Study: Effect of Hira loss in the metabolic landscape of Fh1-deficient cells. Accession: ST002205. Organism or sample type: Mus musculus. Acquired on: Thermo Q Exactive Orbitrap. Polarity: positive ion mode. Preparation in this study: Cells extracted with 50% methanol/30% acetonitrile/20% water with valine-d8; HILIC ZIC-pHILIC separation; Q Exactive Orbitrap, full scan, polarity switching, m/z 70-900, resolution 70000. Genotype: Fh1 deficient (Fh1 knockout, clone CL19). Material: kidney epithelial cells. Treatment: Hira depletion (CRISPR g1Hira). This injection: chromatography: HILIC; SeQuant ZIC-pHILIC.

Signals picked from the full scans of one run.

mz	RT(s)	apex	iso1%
184.064	657	1.2e7	-
185.071	657	6.6e6	-
83.060	658	6.1e6	-
258.110	658	3.9e6	-
428.179	658	3.6e6	17
184.073	660	1.9e9	5
262.050	660	3.7e7	4
578.227	660	8.4e6	19
427.106	660	7.7e6	-
245.113	660	5.2e6	7
125.000	660	4.2e6	-
550.205	660	2.7e6	18
606.248	660	2.5e6	-
184.084	662	4.8e6	-
104.107	663	1.2e8	-
184.080	663	9.7e6	-
367.139	669	1.1e8	11
395.161	669	4.6e7	-
417.142	669	3.5e6	16
104.107	670	1.8e8	6
184.087	670	2.5e6	-
156.077	671	3.7e6	5
105.110	673	7.1e6	-
231.097	675	3.1e6	-
234.077	680	1.7e7	-
399.144	680	1.2e7	15
101.071	681	1.2e7	6
206.055	681	7.6e6	-
445.164	681	3.4e6	20
265.111	685	4.5e7	12
101.071	685	1.1e7	-
112.087	685	9.1e6	-
83.060	685	5.3e6	-
104.071	686	7.7e6	-
122.071	686	4.9e6	11
212.043	692	3.1e7	4
608.088	692	5.9e6	22
83.060	692	4.7e6	-
204.087	692	3.4e6	12
184.066	693	2.8e6	-
423.130	693	2.7e6	-
101.071	694	9.8e6	-
83.060	695	6.3e6	-
79.021	695	3.3e6	-
519.178	699	3.6e6	20
104.070	700	8.4e6	5
399.144	700	6.2e6	19
147.076	702	8.9e6	5
335.073	702	7.3e6	10
130.050	702	4.5e6	-
258.110	702	4.4e6	-
112.087	703	7.5e6	-
315.158	703	3.4e6	-
83.060	707	4.8e6	-
639.123	708	2.8e6	24
428.036	710	5.7e6	13
130.050	712	6.1e6	6
83.060	715	5.1e6	-
144.982	715	4.5e6	-
338.076	720	3.0e6	12
124.087	721	3.5e6	-
104.070	730	4.6e6	-
83.060	734	5.5e6	-
95.060	734	3.2e6	-
79.021	734	2.5e6	-
242.642	739	1.1e7	25
291.129	740	3.1e7	10
104.070	740	5.6e6	-
83.060	743	4.4e6	-
584.088	743	4.1e6	17
212.084	743	3.1e6	-
405.009	743	2.5e6	9
400.244	743	2.5e6	-
104.071	744	6.0e6	-
104.070	752	7.4e6	-
83.060	752	6.2e6	-
88.076	752	2.5e6	-
143.081	753	2.8e6	-
79.021	753	2.7e6	-
290.145	753	2.6e6	12
124.087	754	4.0e6	-
95.060	754	3.5e6	-
375.114	759	3.7e6	15
83.060	763	4.3e6	-
508.002	765	8.7e6	-
203.150	765	6.9e6	9
212.084	766	3.0e6	-
212.103	768	2.7e6	-
144.982	777	3.7e6	-
124.087	777	3.4e6	-
238.038	778	1.1e7	8
104.070	780	5.4e6	-
83.060	781	3.9e6	-
112.087	782	5.3e6	-
104.071	784	5.9e6	-
101.071	785	8.3e6	-
83.060	785	4.3e6	-
95.060	785	3.0e6	-
137.071	787	2.2e8	0
138.074	787	1.5e7	3
112.087	794	5.9e6	-
95.060	794	3.7e6	-
79.021	794	2.6e6	-
357.249	796	2.9e6	21
189.160	801	1.1e7	10
104.070	803	5.3e6	-
255.097	812	3.8e6	15
124.087	812	3.4e6	-
112.087	814	6.0e6	-
104.070	826	7.0e6	-
161.128	833	4.8e6	7
424.101	835	1.0e7	17
104.070	835	1.0e7	-
83.060	835	5.9e6	-
95.060	835	5.4e6	-
124.087	835	3.4e6	-
88.076	835	3.1e6	-
90.091	835	2.8e6	-
246.181	850	1.7e7	11
104.070	851	9.0e6	5
83.060	851	4.7e6	-
124.087	851	3.5e6	-
104.071	862	9.2e6	-
79.021	862	2.9e6	-
124.087	867	2.6e6	-
104.071	869	5.8e6	-
104.070	875	6.0e6	-
95.060	879	3.5e6	-
130.086	881	1.1e7	6
147.113	883	3.4e7	0
358.200	883	2.0e7	15
423.182	883	6.7e6	15
212.084	884	2.5e6	-
104.070	892	7.2e6	-
95.060	899	3.1e6	-
386.206	901	1.7e7	13
175.119	902	1.9e8	7
176.116	902	2.6e6	-
104.071	906	8.6e6	-
95.060	906	5.2e6	7
83.060	906	4.7e6	-
79.021	906	3.4e6	-
104.071	920	6.0e6	-
79.021	931	2.7e6	-
104.070	942	6.2e6	-
329.004	950	1.6e7	10
104.071	950	6.5e6	-
101.071	950	5.8e6	-
104.071	956	6.0e6	-
331.001	964	4.9e6	-
112.087	973	1.0e7	-
101.071	973	8.9e6	-
104.071	973	8.5e6	-
95.060	973	5.9e6	-
79.021	973	3.6e6	-
124.087	973	2.8e6	-
88.076	973	2.6e6	7
327.007	984	1.6e7	-
199.169	984	3.1e6	14
445.164	986	4.4e6	-
112.087	988	9.4e6	-
101.071	988	7.8e6	-
79.021	988	3.7e6	-
88.076	988	2.4e6	-
250.051	991	6.6e6	8
212.033	1005	6.5e6	6
592.828	1006	6.7e6	6
274.935	1006	3.6e6	-
105.042	1006	3.5e6	-
128.953	1007	4.8e8	1
168.946	1007	8.6e7	1
318.900	1007	4.9e7	4
296.918	1007	3.2e7	4
402.882	1007	2.4e7	5
380.900	1007	2.1e7	5
252.928	1007	1.6e7	-
464.882	1007	1.6e7	8
526.883	1007	1.5e7	9
208.938	1007	1.3e7	1
632.847	1007	1.0e7	9
800.811	1007	6.2e6	15
610.865	1007	5.5e6	11
738.811	1007	5.1e6	14
694.847	1007	5.1e6	12
358.918	1007	4.6e6	-
106.972	1007	4.6e6	-
778.829	1007	3.1e6	13
720.774	1007	2.4e6	6
234.918	1008	1.2e8	2
274.910	1008	8.5e7	2
340.882	1008	3.6e7	4
380.874	1008	2.3e7	4
424.864	1008	1.7e7	4
446.846	1008	1.7e7	4
486.864	1008	1.5e7	6
548.865	1008	1.2e7	8
570.847	1008	1.1e7	8
552.810	1008	8.5e6	7
716.829	1008	8.3e6	9
212.936	1008	8.1e6	-
